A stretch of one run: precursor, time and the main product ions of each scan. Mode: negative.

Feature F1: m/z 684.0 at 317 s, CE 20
**MAIN PEAKS, >25%** 327.0,367.1,400.0,410.0,460.0,478.0,483.7,499.9,534.0,537.9,583.9,664.0,683.9,684.3

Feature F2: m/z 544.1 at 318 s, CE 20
**MAIN PEAKS, >25%** 484.0,523.9,543.9
**OTHER PEAKS, <25%** 267.0,331.0,340.0,360.0,376.0,378.1,380.0,419.9,423.9,444.0,463.9

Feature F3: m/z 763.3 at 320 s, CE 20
**MAIN PEAKS, >25%** 307.0,387.0,450.9,455.0,478.9,512.8,518.8,558.9,564.6,567.1,698.9,702.9,742.8,763.1

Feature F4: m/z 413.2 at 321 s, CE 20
**MAIN PEAKS, >25%** 333.0,352.9,373.0,392.9,412.9
**OTHER PEAKS, <25%** 179.0,245.2,309.0,313.0,313.2,329.1,344.9,369.0,395.0

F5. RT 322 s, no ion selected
**MAIN PEAKS, >25%** 489.4
**OTHER PEAKS, <25%** 480.2,662.2

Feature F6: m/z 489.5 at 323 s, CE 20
**MAIN PEAKS, >25%** 283.1
**OTHER PEAKS, <25%** 489.3

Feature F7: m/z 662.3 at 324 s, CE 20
**MAIN PEAKS, >25%** 283.1
**OTHER PEAKS, <25%** 311.1,429.9,459.9,471.9,481.9,489.1,497.9,552.6,562.0,575.9

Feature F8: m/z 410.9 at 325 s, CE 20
**MAIN PEAKS, >25%** 410.9
**OTHER PEAKS, <25%** 241.1,247.0,303.0,307.1,311.0,323.0,327.1,330.9,343.1,347.0,351.0,371.0,390.9

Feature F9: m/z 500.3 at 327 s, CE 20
**MAIN PEAKS, >25%** 172.1,243.0,312.3,317.0,337.0,357.0,374.0,395.1,419.9,459.9,460.9,480.9,500.0,500.2

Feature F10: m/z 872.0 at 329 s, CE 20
**MAIN PEAKS, >25%** 365.4,475.8,480.8,491.0,502.0,526.0,603.9,631.9,648.1,666.0,684.0,687.9,811.9,871.8

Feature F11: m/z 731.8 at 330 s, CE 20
**MAIN PEAKS, >25%** 322.9,327.0,374.9,448.9,507.9,521.0,525.9,528.0,592.0,691.9,711.9,713.9,732.0
**OTHER PEAKS, <25%** 419.0

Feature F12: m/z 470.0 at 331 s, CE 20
**MAIN PEAKS, >25%** 346.0,449.9,470.0
**OTHER PEAKS, <25%** 172.1,243.9,281.2,297.2,326.0,342.0,350.0,352.8,370.0,390.0,409.9

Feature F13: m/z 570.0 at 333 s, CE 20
**MAIN PEAKS, >25%** 228.2,283.2,285.3,366.0,386.0,397.2,418.1,530.0,549.9,569.9
**OTHER PEAKS, <25%** 406.0,426.0,469.9,509.9

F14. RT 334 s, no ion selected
**MAIN PEAKS, >25%** 450.0,489.2,517.9,561.0,568.4
**OTHER PEAKS, <25%** 480.4,548.5,647.8

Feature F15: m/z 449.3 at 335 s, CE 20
**MAIN PEAKS, >25%** 305.0,335.0,341.0,343.1,349.0,369.0,388.9,403.1,408.9,428.9,448.9
**OTHER PEAKS, <25%** 285.0,317.0,449.2

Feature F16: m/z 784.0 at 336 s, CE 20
**MAIN PEAKS, >25%** 365.0,387.0,407.0,440.0,446.9,459.9,537.9,560.0,610.9,643.9,743.8,763.9,783.9,784.2

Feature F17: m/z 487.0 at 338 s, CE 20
**MAIN PEAKS, >25%** 303.0,323.0,466.9,486.9
**OTHER PEAKS, <25%** 317.0,341.0,343.0,345.0,359.0,363.0,383.0,406.9,426.9,446.9

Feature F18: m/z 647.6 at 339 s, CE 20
**MAIN PEAKS, >25%** 473.2,474.2
**OTHER PEAKS, <25%** 172.1,322.9,405.2,467.0,474.8,483.9,492.4,515.9,527.9,563.8,627.9,647.9

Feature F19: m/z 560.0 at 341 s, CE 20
**MAIN PEAKS, >25%** 172.1,283.0,376.0,387.1,396.0,415.9,499.9,539.9,559.9
**OTHER PEAKS, <25%** 243.0,303.0,356.0,479.9,560.4

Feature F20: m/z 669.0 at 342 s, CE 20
**MAIN PEAKS, >25%** 323.1,343.1,365.1,464.9,484.9,502.9,504.9,524.9,548.9,588.9,608.9,628.9,648.9,668.9

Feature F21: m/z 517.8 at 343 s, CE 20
**MAIN PEAKS, >25%** 172.1,283.3,326.0,373.9,417.9,437.9,457.9,497.9,517.9
**OTHER PEAKS, <25%** 345.0,385.9,394.0,414.0,431.9

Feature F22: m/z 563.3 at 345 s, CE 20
**MAIN PEAKS, >25%** 309.1,314.9,359.0,373.0,379.0,399.0,418.9,438.9,442.9,462.9,482.9,502.9,522.9,543.0

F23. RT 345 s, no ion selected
**MAIN PEAKS, >25%** 418.6,436.8,455.3,472.5,480.8,489.1,570.5,647.2
**OTHER PEAKS, <25%** 422.5,507.6,518.5,701.6

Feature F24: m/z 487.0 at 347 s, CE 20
**MAIN PEAKS, >25%** 303.0,323.0,343.0,426.9,446.9,466.9,486.9
**OTHER PEAKS, <25%** 341.0,359.0,363.0,367.0,382.9,386.9,407.0

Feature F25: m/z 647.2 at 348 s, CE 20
**MAIN PEAKS, >25%** 473.3,474.2,646.9
**OTHER PEAKS, <25%** 300.9,327.0,397.0,429.0,442.9,462.9,483.0,503.0,522.9,606.9,626.9

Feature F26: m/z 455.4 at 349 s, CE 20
**MAIN PEAKS, >25%** 309.0,311.0,327.0,331.0,335.0,351.0,355.0,367.1,375.0,395.0,409.3,415.0,434.9
**OTHER PEAKS, <25%** 307.0

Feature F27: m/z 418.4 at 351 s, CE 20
**MAIN PEAKS, >25%** 181.0,255.0,295.0,315.0,319.0,335.0,339.0,359.0,379.0,398.9,418.2
**OTHER PEAKS, <25%** 331.0,353.0,355.0

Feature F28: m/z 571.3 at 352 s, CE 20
**MAIN PEAKS, >25%** 323.0,339.1,343.1,367.0,386.9,410.9,426.9,450.9,470.9,490.9,510.9,530.9,550.9,570.9

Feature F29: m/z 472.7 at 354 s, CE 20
**MAIN PEAKS, >25%** 283.2,329.0,349.0,392.9,413.0,432.9,452.9
**OTHER PEAKS, <25%** 305.0,321.0,369.0,373.0,384.9,428.9,454.9

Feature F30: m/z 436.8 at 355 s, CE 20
**MAIN PEAKS, >25%** 312.9,357.0,376.9,416.9,437.0
**OTHER PEAKS, <25%** 293.0,309.0,317.0,333.0,337.0,349.1,353.0,396.9,418.9

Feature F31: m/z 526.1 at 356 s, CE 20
**MAIN PEAKS, >25%** 526.2
**OTHER PEAKS, <25%** 272.9,322.0,360.0,381.9,405.2,406.2,425.9,465.9,466.2,480.3,486.0,505.9,525.9

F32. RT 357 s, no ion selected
**MAIN PEAKS, >25%** 431.9,448.9,464.7,472.3,480.5,508.3,568.4,583.2
**OTHER PEAKS, <25%** 420.4,489.1

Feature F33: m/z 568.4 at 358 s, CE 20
**MAIN PEAKS, >25%** 283.3,508.2
**OTHER PEAKS, <25%** 153.0,283.7,333.0,365.0,385.0,425.1,468.9,489.1,509.0,528.9

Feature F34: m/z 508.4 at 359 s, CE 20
**MAIN PEAKS, >25%** 283.3,324.9,468.9,508.3
**OTHER PEAKS, <25%** 211.0,338.9,343.1,344.9,384.9,409.0,427.9,449.0,464.0,489.0

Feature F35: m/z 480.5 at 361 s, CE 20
**MAIN PEAKS, >25%** 283.3
**OTHER PEAKS, <25%** 283.8,313.0,317.0,333.0,337.0,339.0,356.9,374.9,380.9,421.0,440.9,460.9,480.2

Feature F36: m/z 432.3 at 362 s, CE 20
**MAIN PEAKS, >25%** 175.0,195.0,372.0,391.9,412.0,432.0
**OTHER PEAKS, <25%** 155.0,172.1,199.0,219.0,308.0,343.0,351.9,388.2

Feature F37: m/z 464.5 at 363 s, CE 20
**MAIN PEAKS, >25%** 301.0,385.0,425.0,445.0,464.2
**OTHER PEAKS, <25%** 187.0,196.0,311.0,321.0,341.0,365.0,380.9,383.0,405.0

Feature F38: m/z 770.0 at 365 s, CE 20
**MAIN PEAKS, >25%** 432.9,441.9,505.9,545.9,565.9,585.9,605.9,669.9,709.9,769.9,770.4
**OTHER PEAKS, <25%** 412.9,543.9,625.9

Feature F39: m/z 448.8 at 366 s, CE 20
**MAIN PEAKS, >25%** 305.0,325.0,408.9,428.9,448.9
**OTHER PEAKS, <25%** 301.0,317.0,320.9,328.9,345.0,349.0,369.0,389.0,412.8

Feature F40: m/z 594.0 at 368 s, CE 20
**MAIN PEAKS, >25%** 309.3,593.9
**OTHER PEAKS, <25%** 317.0,384.0,390.0,428.0,449.9,473.9,513.9,534.0,534.2,553.9,573.9,594.3

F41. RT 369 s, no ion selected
**MAIN PEAKS, >25%** 480.4,518.3,552.9,568.5,658.0
**OTHER PEAKS, <25%** 422.8,437.4,446.8,465.1,472.7,488.0,508.3,647.1,671.5

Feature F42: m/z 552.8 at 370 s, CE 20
**MAIN PEAKS, >25%** 283.2,284.3,305.0,345.0,349.0,369.0,388.9,448.9,452.9,492.9,512.9,532.9,552.9,553.2

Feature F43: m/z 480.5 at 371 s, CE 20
**MAIN PEAKS, >25%** 283.3,480.9
**OTHER PEAKS, <25%** 317.0,333.0,337.0,356.9,377.0,381.0,401.0,412.8,416.9,440.9,460.9,480.2

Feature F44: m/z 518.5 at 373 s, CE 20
**MAIN PEAKS, >25%** 214.2,283.3,315.0,329.0,335.0,353.1,355.0,375.0,391.0,394.9,415.0,458.9,478.9,498.9

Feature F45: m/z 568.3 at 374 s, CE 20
**MAIN PEAKS, >25%** 283.2,508.3
**OTHER PEAKS, <25%** 153.1,224.1,283.8,385.0,488.0,568.2

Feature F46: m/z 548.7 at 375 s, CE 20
**MAIN PEAKS, >25%** 384.9,405.0,488.9,528.9,548.9
**OTHER PEAKS, <25%** 317.1,341.0,345.1,363.0,365.0,402.9,462.9,468.9,508.9

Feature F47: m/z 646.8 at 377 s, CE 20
**MAIN PEAKS, >25%** 362.1,423.0,438.9,442.9,462.9,473.2,474.2,478.9,480.9,482.9,498.8,546.9,626.9,646.9

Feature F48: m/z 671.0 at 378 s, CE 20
**MAIN PEAKS, >25%** 333.0,351.0,380.9,414.9,427.0,442.9,446.9,466.9,501.0,506.9,550.9,650.9,670.9,671.1

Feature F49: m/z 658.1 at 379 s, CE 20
**MAIN PEAKS, >25%** 268.2,332.0,374.0,393.9,429.9,453.0,454.0,474.0,494.0,538.1,597.9,617.9,638.0,657.9

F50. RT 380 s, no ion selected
**MAIN PEAKS, >25%** 480.3
**OTHER PEAKS, <25%** 446.9,472.0,489.2,508.4,568.6,802.2

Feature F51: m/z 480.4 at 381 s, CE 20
**MAIN PEAKS, >25%** 283.3
**OTHER PEAKS, <25%** 196.0,480.2

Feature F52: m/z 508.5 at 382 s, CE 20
**MAIN PEAKS, >25%** 283.3,301.0,325.1,448.9,488.9,508.9
**OTHER PEAKS, <25%** 304.9,341.0,345.0,364.9,429.0,468.9,490.9,508.3

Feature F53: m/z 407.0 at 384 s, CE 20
**MAIN PEAKS, >25%** 367.0,387.0,406.9
**OTHER PEAKS, <25%** 275.0,292.9,301.0,303.0,307.0,310.9,323.0,327.0,347.0,359.0,388.9

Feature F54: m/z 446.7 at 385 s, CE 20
**MAIN PEAKS, >25%** 303.0,323.0,367.0,386.9,406.9,427.0,447.0
**OTHER PEAKS, <25%** 301.0,317.0,341.0,343.0,347.0,359.0,401.2

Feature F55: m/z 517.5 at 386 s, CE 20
**MAIN PEAKS, >25%** 354.0,389.1,432.0,437.9,517.2,517.9
**OTHER PEAKS, <25%** 269.3,358.0,368.0,370.0,373.9,457.9,471.2,477.9

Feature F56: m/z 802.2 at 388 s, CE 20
**MAIN PEAKS, >25%** 298.1,343.1,368.0,405.0,410.0,419.2,437.2,443.0,566.4,570.9,578.0,597.9,655.9,802.2

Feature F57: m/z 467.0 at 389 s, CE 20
**MAIN PEAKS, >25%** 303.0,323.0,387.0,446.9,466.9,467.2
**OTHER PEAKS, <25%** 279.1,314.9,341.0,343.0,346.9,382.9,406.9,426.9

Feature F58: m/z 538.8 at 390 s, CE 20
**MAIN PEAKS, >25%** 375.0,438.9,458.9,479.0,518.9,538.9
**OTHER PEAKS, <25%** 331.0,355.0,367.0,387.0,395.1,398.9,415.0,418.9

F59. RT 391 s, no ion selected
**MAIN PEAKS, >25%** 480.1,508.5,567.9
**OTHER PEAKS, <25%** 411.5,415.0,500.0,504.5,557.0,689.2,921.3

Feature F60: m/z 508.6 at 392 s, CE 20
**MAIN PEAKS, >25%** 283.3,345.0,365.0,388.9,448.9,468.9,488.9,508.9
**OTHER PEAKS, <25%** 253.2,305.0,317.0,321.0,323.0,405.0

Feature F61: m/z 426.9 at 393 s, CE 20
**MAIN PEAKS, >25%** 406.9,426.9
**OTHER PEAKS, <25%** 172.1,173.1,239.0,301.0,303.0,307.0,319.0,327.0,341.0,347.0,367.0,387.0

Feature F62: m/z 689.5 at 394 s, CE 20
**MAIN PEAKS, >25%** 298.4,394.9,473.3,474.2,541.8,689.3
**OTHER PEAKS, <25%** 299.3,313.4,316.9,353.0,437.9,445.0,462.0,671.6

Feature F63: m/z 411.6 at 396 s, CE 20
**MAIN PEAKS, >25%** 411.2
**OTHER PEAKS, <25%** 172.1,195.2,308.0,312.0,323.2,332.0,349.3,352.0,364.3,365.3,367.2,372.0,391.9

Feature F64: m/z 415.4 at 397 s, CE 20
**MAIN PEAKS, >25%** 359.2,415.2
**OTHER PEAKS, <25%** 251.0,303.2,317.0,335.0,336.0,355.0,358.2,369.3,375.0,395.0,400.2,415.7

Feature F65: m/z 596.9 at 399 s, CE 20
**MAIN PEAKS, >25%** 387.1,393.0,413.0,433.0,536.9,576.9,596.9,597.3
**OTHER PEAKS, <25%** 357.0,430.9,452.9,457.0,496.9,512.9

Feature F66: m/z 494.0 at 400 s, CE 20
**MAIN PEAKS, >25%** 330.1,365.9,414.0,434.0,453.9,473.9,493.9,494.2
**OTHER PEAKS, <25%** 214.1,283.2,350.0,374.0,390.0,450.2

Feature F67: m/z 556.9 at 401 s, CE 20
**MAIN PEAKS, >25%** 353.0,393.0,412.9,496.9,536.9,556.9
**OTHER PEAKS, <25%** 303.0,305.0,325.0,347.0,373.0,416.9,503.2,516.9

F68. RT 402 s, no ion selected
**MAIN PEAKS, >25%** 412.0,426.0,431.1,449.0,465.2,479.9,489.3,613.9,671.1
**OTHER PEAKS, <25%** 406.7,587.2,688.9,694.4

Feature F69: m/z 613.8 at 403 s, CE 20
**MAIN PEAKS, >25%** 441.2
**OTHER PEAKS, <25%** 283.2,342.0,357.0,364.0,384.1,386.0,410.0,430.0,449.9,513.9,574.0,594.0,614.0

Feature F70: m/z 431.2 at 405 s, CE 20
**MAIN PEAKS, >25%** 307.0,391.0,410.9,430.9
**OTHER PEAKS, <25%** 261.1,287.1,303.0,305.0,331.0,343.0,347.0,351.0,371.0,412.8

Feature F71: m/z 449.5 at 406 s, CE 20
**MAIN PEAKS, >25%** 403.3,449.2,449.9
**OTHER PEAKS, <25%** 193.0,277.6,301.0,305.0,349.9,361.2,364.0,370.0,387.4,390.0,430.0

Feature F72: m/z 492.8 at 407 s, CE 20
**MAIN PEAKS, >25%** 329.0,364.9,413.0,432.9,452.9,472.9,492.9
**OTHER PEAKS, <25%** 301.1,305.0,309.0,348.9,369.0,389.0,392.9

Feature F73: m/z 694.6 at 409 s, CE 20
**MAIN PEAKS, >25%** 303.2,304.2,420.9,530.9,676.9,694.3,694.9
**OTHER PEAKS, <25%** 402.9,431.0,470.9,507.0,550.9,614.9,674.9

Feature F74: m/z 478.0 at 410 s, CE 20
**MAIN PEAKS, >25%** 303.2,304.2,478.2
**OTHER PEAKS, <25%** 155.0,156.0,172.1,173.2,209.0,210.1,281.2,314.1,315.1,417.9,457.9

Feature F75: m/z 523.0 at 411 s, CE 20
**MAIN PEAKS, >25%** 163.2,209.1,283.1,303.1,314.1,378.9,399.0,422.9,477.2,503.0,523.0,523.3
**OTHER PEAKS, <25%** 418.9,462.9

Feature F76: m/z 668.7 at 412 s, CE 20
**MAIN PEAKS, >25%** 373.1,464.9,484.9,505.0,508.9,524.9,528.9,568.9,588.9,628.9,648.9,668.9
**OTHER PEAKS, <25%** 333.0,608.9

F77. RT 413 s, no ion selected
**MAIN PEAKS, >25%** 428.8,446.9,458.4,477.3,480.5,489.3,499.4,531.0,564.0,761.0

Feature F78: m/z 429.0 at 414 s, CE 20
**MAIN PEAKS, >25%** 369.0,429.0
**OTHER PEAKS, <25%** 301.0,305.0,323.0,325.0,329.0,341.0,345.0,349.0,373.2,389.0,400.2,409.0

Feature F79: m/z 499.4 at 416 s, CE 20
**MAIN PEAKS, >25%** 125.1,245.2,255.2,313.2,325.3,438.9,499.2
**OTHER PEAKS, <25%** 173.2,311.2,319.1,373.0,374.9,392.9,479.0

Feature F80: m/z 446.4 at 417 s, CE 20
**MAIN PEAKS, >25%** 446.2
**OTHER PEAKS, <25%** 181.0,300.0,303.0,323.0,343.0,367.0,386.0,387.0,400.2,407.0,417.2,426.9,428.2

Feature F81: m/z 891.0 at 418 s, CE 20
**MAIN PEAKS, >25%** 419.1,423.0,442.9,492.9,538.4,594.0,607.0,624.8,666.9,684.9,686.9,704.9,791.0,890.8

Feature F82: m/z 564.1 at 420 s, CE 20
**MAIN PEAKS, >25%** 564.3
**OTHER PEAKS, <25%** 105.0,205.2,287.0,302.2,303.1,304.3,307.0,332.0,346.1,396.0,400.1,544.0,563.9

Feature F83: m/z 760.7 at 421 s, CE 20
**MAIN PEAKS, >25%** 255.2,303.2,391.1,409.2,430.9,437.2,488.9,561.6,576.9,589.0,660.9,673.3,740.9,760.9

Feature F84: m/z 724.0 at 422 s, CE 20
**MAIN PEAKS, >25%** 283.3,303.2,304.2,305.3,603.9,663.9,703.9,724.0
**OTHER PEAKS, <25%** 316.0,389.9,405.0,440.0,504.0,683.9

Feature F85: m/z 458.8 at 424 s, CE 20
**MAIN PEAKS, >25%** 299.1,315.0,355.0,359.1,379.0,399.0,418.9,438.9,458.9,459.1
**OTHER PEAKS, <25%** 125.1,331.0,371.0,374.9

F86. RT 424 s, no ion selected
**MAIN PEAKS, >25%** 417.5,446.7,540.7,723.6
**OTHER PEAKS, <25%** 406.8,428.7,482.9,489.7,673.2,709.7,761.5

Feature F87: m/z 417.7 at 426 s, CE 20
**MAIN PEAKS, >25%** 181.0,338.0,354.1,358.0,398.0,417.9,418.1
**OTHER PEAKS, <25%** 133.1,303.8,318.0,334.0,377.9,390.2,399.8

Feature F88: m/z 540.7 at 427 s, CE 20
**MAIN PEAKS, >25%** 357.0,377.0,397.0,416.9,436.9,460.9,480.9,500.9,520.9,540.4,540.9
**OTHER PEAKS, <25%** 317.0,333.0,440.9

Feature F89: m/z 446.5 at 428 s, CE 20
**MAIN PEAKS, >25%** 303.0,341.0,387.0,406.9,426.9,446.3
**OTHER PEAKS, <25%** 283.1,319.0,323.1,339.0,347.0,363.0,367.0,383.0

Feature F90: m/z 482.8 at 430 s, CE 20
**MAIN PEAKS, >25%** 303.3,319.0,339.0,403.0,422.9,462.9,482.9
**OTHER PEAKS, <25%** 299.1,317.0,359.0,379.0,383.0,417.0,442.9

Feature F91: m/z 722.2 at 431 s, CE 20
**MAIN PEAKS, >25%** 303.3,355.0,379.0,449.9,458.0,478.0,538.0,554.0,584.1,622.0,641.9,721.9,722.2,722.4

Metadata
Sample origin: Mus musculus
Acquired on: ABI Sciex 5500 QTrap
Run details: time: embryonic day 18.5; material: embryonic eye lens; genotype: Gpx4 knockout; method: precursor scan 283, negative mode, C18; sample source: Eye lens tissue; chromatography: Reversed phase; Thermo Accucore C18 (100 x 4.6mm, 2um)
Data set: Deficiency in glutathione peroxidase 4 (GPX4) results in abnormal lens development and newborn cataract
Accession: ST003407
